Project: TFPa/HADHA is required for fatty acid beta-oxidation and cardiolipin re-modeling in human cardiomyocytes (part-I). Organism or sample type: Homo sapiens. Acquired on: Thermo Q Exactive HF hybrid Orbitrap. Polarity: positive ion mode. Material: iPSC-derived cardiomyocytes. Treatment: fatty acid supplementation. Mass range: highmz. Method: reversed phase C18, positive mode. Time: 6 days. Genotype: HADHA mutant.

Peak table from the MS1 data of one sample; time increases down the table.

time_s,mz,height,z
38,1519.0482,1.5e5,1
200,1853.6835,8.2e4,-
200,1391.1037,7.7e4,-
200,1810.7087,2.1e5,-
200,1401.6353,1.5e5,-
200,1292.6617,1.4e5,-
200,1810.2323,1.1e5,-
200,1836.3083,1.0e5,-
200,1495.9256,9.6e4,-
200,1374.0182,8.8e4,-
200,1392.5213,7.2e4,-
201,1813.7658,3.5e5,-
201,1832.2786,3.4e5,1
201,1783.2299,3.1e5,-
201,1344.8303,3.0e5,-
201,1800.1940,2.9e5,-
201,1820.6888,2.7e5,2
201,1355.0355,2.0e5,2
201,1365.5957,1.9e5,2
201,1383.5155,9.8e4,2
201,1784.2113,9.1e4,2
201,1808.6803,9.0e4,-
201,1811.7529,8.9e4,-
201,1849.6738,2.7e5,1
201,1339.0502,2.1e5,2
201,1389.1053,1.7e5,2
201,1342.5241,1.6e5,1
201,1880.6507,1.4e5,-
201,1393.6274,1.4e5,2
201,1859.6888,1.2e5,1
201,1373.5225,1.1e5,-
201,1369.0671,8.3e4,-
201,1854.6777,8.3e4,-
201,1222.7023,5.7e4,-
202,1378.5131,3.5e5,2
202,1409.4906,2.6e5,2
202,1909.6275,2.4e5,-
202,1407.9901,1.9e5,1
202,1343.0282,1.2e5,-
202,1357.5179,1.2e5,2
202,1401.1402,7.2e4,-
225,1313.6097,1.0e5,1
225,1823.6732,6.1e4,1
236,1213.6848,7.0e4,1
243,1255.6494,1.3e5,1
243,1313.6083,5.5e4,1
247,1216.9031,3.5e4,2
249,1610.9976,3.7e4,1
250,1588.0113,4.8e4,1
250,1609.9926,4.1e4,-
250,1660.0092,3.9e4,1
250,1520.0786,4.9e4,-
250,1638.0208,4.9e4,1
250,1566.0284,4.3e4,1
250,1616.0422,4.3e4,1
250,1239.6087,3.3e4,1
250,1281.6304,2.8e5,1
250,1660.8455,5.1e4,-
250,1353.7258,3.8e4,1
251,1637.8643,1.1e5,1
251,1709.8512,9.7e4,1
251,1877.6466,6.0e4,-
251,1348.4875,4.7e4,-
251,1845.6927,4.5e4,-
251,1591.9051,3.4e4,-
251,1666.8977,2.9e5,1
251,1687.8771,2.6e5,1
251,1615.8800,1.2e5,1
251,1768.7861,1.0e5,1
251,1682.9209,8.5e4,-
251,1879.6570,7.8e4,1
251,1415.8819,6.4e4,1
251,1322.5284,6.2e4,2
251,1405.6959,5.4e4,-
251,1546.8727,4.9e4,-
251,1662.8616,4.8e4,-
251,1409.7048,4.5e4,-
251,1875.6412,4.4e4,-
251,1389.8109,4.3e4,1
251,1775.6920,3.6e5,1
251,1817.6768,3.1e5,1
251,1755.0538,2.5e5,1
251,1691.9123,2.3e5,1
251,1713.8935,2.3e5,1
251,1754.4807,2.2e5,-
251,1761.0080,1.7e5,-
251,1739.0246,1.7e5,-
251,1795.7859,1.4e5,-
251,1737.4580,1.3e5,1
251,1539.0837,1.0e5,-
251,1245.9186,9.7e4,2
251,1708.9363,9.7e4,-
251,1551.7224,8.5e4,-
251,1410.7044,7.7e4,-
251,1430.9009,7.2e4,1
252,1759.4327,1.4e5,1
252,1759.4915,1.1e5,1
252,1827.7195,9.7e4,1
252,1551.2186,9.3e4,1
252,1758.2184,8.1e4,-
252,1346.8301,1.3e5,-
252,1347.3284,7.7e4,-
252,1735.8770,7.3e4,1
252,1474.3553,1.7e5,2
252,1693.9248,1.5e5,-
252,1783.5061,9.2e4,-
252,1795.9367,6.5e4,-
252,1538.8022,5.4e4,-
252,1351.7478,2.7e5,1
252,1406.7014,7.3e4,-
252,1596.0704,6.8e4,-
252,1414.8698,4.8e4,-
252,1685.8623,1.9e5,1
252,1658.9237,9.9e4,1
253,1427.8853,1.9e5,1
253,1619.0603,8.1e4,1
253,1346.5770,4.8e4,2
253,1239.6082,4.0e4,-
253,1546.0585,2.7e5,1
253,1539.2323,1.6e5,1
253,1315.7493,1.4e5,1
253,1539.5205,1.4e5,-
253,1539.9462,1.0e5,-
253,1297.7397,1.0e5,1
253,1273.8775,9.2e4,1
253,1346.9552,8.3e4,-
253,1795.6079,6.6e4,-
253,1640.0406,6.0e4,1
253,1796.1034,5.8e4,-
253,1276.4464,5.7e4,-
253,1528.0480,5.7e4,-
253,1597.0753,5.0e4,-
253,1745.8241,4.5e4,-
254,1539.8039,9.3e4,-
254,1612.0055,3.0e5,1
254,1539.3795,1.4e5,-
254,1669.9635,9.5e4,1
254,1618.0562,8.0e4,-
254,1563.0836,7.7e4,1
254,1413.8740,4.2e4,-
254,1540.0913,4.2e4,-
254,1346.7019,4.1e4,-
254,1538.6622,3.9e4,-
254,1496.0691,3.4e4,-
254,1663.0219,3.4e4,-
254,1275.4423,8.0e4,2
254,1636.0080,6.8e4,1
254,1347.4575,5.5e4,-
254,1605.9901,5.2e4,-
254,1730.9247,4.2e4,1
254,1727.9198,4.0e4,1
256,1676.0255,1.4e5,1
256,1698.0086,1.0e5,1
256,1656.0524,9.5e4,-
256,1243.7545,1.4e5,1
256,1679.0424,6.5e4,-
256,1632.0623,4.9e4,-
256,1654.0438,1.5e5,1
256,1731.0232,4.1e4,-
256,1757.9735,3.8e4,1
256,1741.5087,3.5e4,1
256,1712.0066,3.5e4,1
256,1349.7315,3.4e4,-
256,1690.0292,4.9e4,-
256,1330.2439,4.6e4,1
256,1794.9596,4.3e4,-
256,1300.7543,4.3e4,2
256,1374.7407,3.4e4,-
256,1403.7224,4.2e4,2
257,1784.5133,6.3e4,1
257,1372.7326,6.1e4,2
257,1817.9558,3.6e4,1
257,1730.5186,3.3e4,-
257,1784.0078,3.3e5,1
257,1718.0644,2.7e5,1
257,1343.7545,1.1e5,2
257,1415.8863,8.0e4,1
257,1762.5288,6.0e4,1
257,1341.2461,5.1e4,2
257,1899.9239,4.9e4,1
257,1280.2647,4.0e4,2
257,1796.9633,3.8e4,1
257,1814.9695,3.8e4,-
257,1813.4832,3.7e4,1
257,1401.7131,3.7e4,2
257,1735.0942,3.7e4,1
257,1733.9957,3.5e4,-
257,1752.0372,3.4e4,-
257,1635.0485,1.1e5,1
257,1841.9678,8.5e4,1
257,1755.9991,6.0e4,1
257,1332.7625,5.8e4,2
257,1760.0106,5.7e4,1
257,1716.0415,5.6e4,1
257,1738.0151,5.4e4,-
257,1613.0645,4.8e4,1
257,1633.0644,4.8e4,-
257,1585.0282,4.0e4,1
257,1691.0315,3.9e4,-
257,1657.0388,9.5e4,1
257,1304.9652,5.6e4,-
257,1779.9924,5.5e4,1
257,1311.7803,4.3e4,1
257,1329.7420,3.5e4,1
257,1815.9364,3.5e4,1
257,1345.7670,3.7e4,-
258,1801.9787,3.7e4,-
258,1356.7633,3.9e4,2
259,1303.9615,4.1e4,2
259,1804.0026,3.6e4,1
259,1788.0366,1.9e5,1
259,1810.0291,1.6e5,1
259,1702.0378,5.8e4,1
259,1662.0697,5.0e4,1
259,1724.0288,4.3e4,1
259,1633.0303,3.5e4,1
259,1346.2719,3.4e4,-
259,1766.0584,2.3e5,1
259,1370.2744,7.1e4,1
259,1746.0817,5.6e4,-
259,1867.9828,5.0e4,1
259,1683.0568,4.3e4,1
259,1612.0469,3.9e4,-
259,1925.9480,3.3e4,1
259,1399.2478,4.6e4,1
259,1399.7537,3.7e4,-
259,1359.2788,5.8e4,-
259,1891.9779,3.8e4,1
259,1359.7805,3.4e4,-
259,1927.9416,3.3e4,-
259,1369.7736,6.2e4,1
259,1791.0523,5.3e4,-
260,1680.0571,8.0e4,1
260,1870.9889,4.6e4,-
260,1853.0114,4.5e4,-
260,1864.9998,4.3e4,2
260,1951.9476,4.3e4,1
260,1440.7313,4.2e4,2
260,1872.9842,4.2e4,-
260,1611.0438,4.1e4,-
260,1828.0272,4.0e4,-
260,1904.9502,3.7e4,-
260,1398.7443,3.7e4,-
260,1880.9728,3.6e4,1
260,1806.0030,3.5e4,-
260,1787.5282,3.5e4,1
260,1776.0278,3.5e4,-
260,1443.2433,3.5e4,-
260,1893.9987,8.4e4,1
260,1811.5380,7.7e4,2
260,1845.9930,6.3e4,1
260,1411.7574,6.1e4,2
260,1841.0071,5.8e4,1
260,1442.7412,5.7e4,1
260,1596.0822,4.7e4,1
260,1894.4883,3.6e4,2
260,1874.9857,3.4e4,-
260,1743.0618,2.5e5,1
260,1382.7766,1.6e5,2
260,1765.0422,1.4e5,-
260,1836.5398,1.2e5,1
260,1371.7867,1.0e5,1
260,1830.0230,9.7e4,1
260,1722.0865,8.3e4,-
260,1801.0450,7.9e4,1
260,1800.5413,7.4e4,1
260,1789.5489,7.2e4,1
260,1379.7689,7.2e4,2
260,1357.7696,5.9e4,2
260,1835.0320,5.3e4,-
260,1822.5338,5.1e4,2
260,1848.9964,4.9e4,1
260,1841.5069,4.9e4,-
260,1387.2483,4.8e4,2
260,1779.0407,4.4e4,-
260,1805.5369,4.3e4,-
260,1830.5180,4.2e4,2
260,1862.0009,3.9e4,1
260,1883.9815,3.7e4,-
260,1408.7441,3.6e4,2
260,1780.5182,3.6e4,-
260,1809.5154,3.4e4,-
260,1755.0434,3.3e4,-
261,1814.5573,1.4e5,1
261,1787.1136,1.2e5,-
261,1803.5685,7.7e4,1
261,1618.0743,3.7e4,1
261,1720.0772,1.6e5,-
261,1833.5322,5.7e4,2
261,1732.0660,4.7e4,-
261,1778.5420,4.3e4,-
261,1442.2376,4.1e4,-
261,1324.7601,3.7e4,-
261,1368.7735,4.2e4,2
261,1777.0316,3.7e4,-
261,1873.9919,3.4e4,-
261,1372.2879,1.2e5,1
261,1840.0519,5.6e4,-
261,1842.5077,3.4e4,-
261,1808.5149,3.4e4,-
261,1209.7470,2.0e5,1
261,1637.0632,1.9e5,1
261,1817.0652,1.6e5,1
261,1706.0737,1.6e5,1
261,1721.0826,1.5e5,-
261,1615.0809,1.5e5,1
261,1788.1258,1.5e5,1
261,1730.0709,1.3e5,1
261,1808.0358,9.7e4,1
261,1748.0427,7.1e4,1
261,1775.0198,6.6e4,-
261,1294.2763,6.2e4,2
261,1540.3790,5.5e4,1
261,1800.0389,5.5e4,-
261,1332.9785,5.4e4,2
261,1903.9440,5.4e4,-
261,1804.0514,5.2e4,1
261,1692.0398,5.1e4,1
261,1384.7773,4.9e4,-
261,1737.5443,4.9e4,-
261,1669.0498,4.8e4,1
261,1895.4824,4.3e4,-
261,1794.5223,4.2e4,-
261,1834.5254,4.2e4,-
261,1871.9921,4.1e4,-
261,1887.9533,3.7e4,-
261,1355.2537,3.6e4,-
261,1756.5265,3.5e4,2
261,1758.0269,3.3e4,1
261,1265.7111,1.5e5,1
261,1687.0820,1.2e5,1
261,1659.0464,1.1e5,1
261,1510.0841,1.0e5,1
261,1728.0549,9.9e4,1
261,1460.0684,9.0e4,1
261,1665.0983,7.3e4,1
261,1684.0891,7.0e4,1
261,1802.0306,5.3e4,-
261,1529.0735,4.9e4,1
261,1244.7845,4.9e4,1
261,1249.9576,4.7e4,1
261,1847.9928,4.7e4,-
261,1769.0293,4.6e4,-
261,1575.0614,4.5e4,1
261,1560.0955,4.3e4,1
261,1353.2398,4.1e4,-
261,1718.0234,4.0e4,1
261,1291.7625,3.8e4,-
261,1723.0615,3.7e4,-
261,1435.0528,3.7e4,-
261,1579.0938,3.7e4,1
261,1779.5375,3.6e4,-
261,1272.8118,3.5e4,1
261,1798.5087,3.4e4,1
262,1748.5459,5.4e4,1
262,1797.0901,4.4e4,-
262,1323.7600,4.2e4,2
262,1714.0205,3.7e4,-
262,1484.0677,3.4e4,1
262,1763.5178,3.4e4,-
262,1365.7482,3.4e4,-
262,1789.0113,5.0e4,-
262,1810.0118,4.5e4,-
262,1774.0066,4.2e4,-
262,1694.0513,3.4e4,1
262,1271.7180,4.2e4,-
263,1307.6997,1.7e5,1
263,1365.6574,4.0e4,-
263,1310.6990,4.3e4,-
263,1790.0655,4.1e4,1
264,1367.6550,3.9e4,-
268,1253.7810,7.4e4,-
268,1275.7598,2.0e5,-
268,1532.0692,4.1e4,1
268,1710.0637,3.8e4,1
268,1239.2712,3.6e4,-
268,1513.1063,3.5e4,-
268,1684.0279,3.5e4,-
268,1521.1032,6.4e4,1
268,1580.0784,3.6e4,-
268,1265.2868,3.6e4,-
268,1252.7834,3.4e4,-
268,1582.0882,3.2e5,1
268,1536.1051,2.0e5,-
268,1608.1076,1.5e5,-
268,1558.0876,1.5e5,1
268,1276.7626,1.4e5,1
268,1563.1246,1.2e5,-
268,1538.1139,1.0e5,-
268,1687.0803,7.4e4,1
268,1254.7857,6.0e4,1
268,1510.0850,5.9e4,-
268,1665.0898,4.9e4,1
268,1499.1186,4.4e4,1
268,1638.0630,4.2e4,1
268,1235.3057,3.7e4,-
268,1622.0637,3.6e4,-
268,1221.7954,3.4e4,1
268,1611.0994,3.3e4,-
268,1205.3223,3.3e4,-
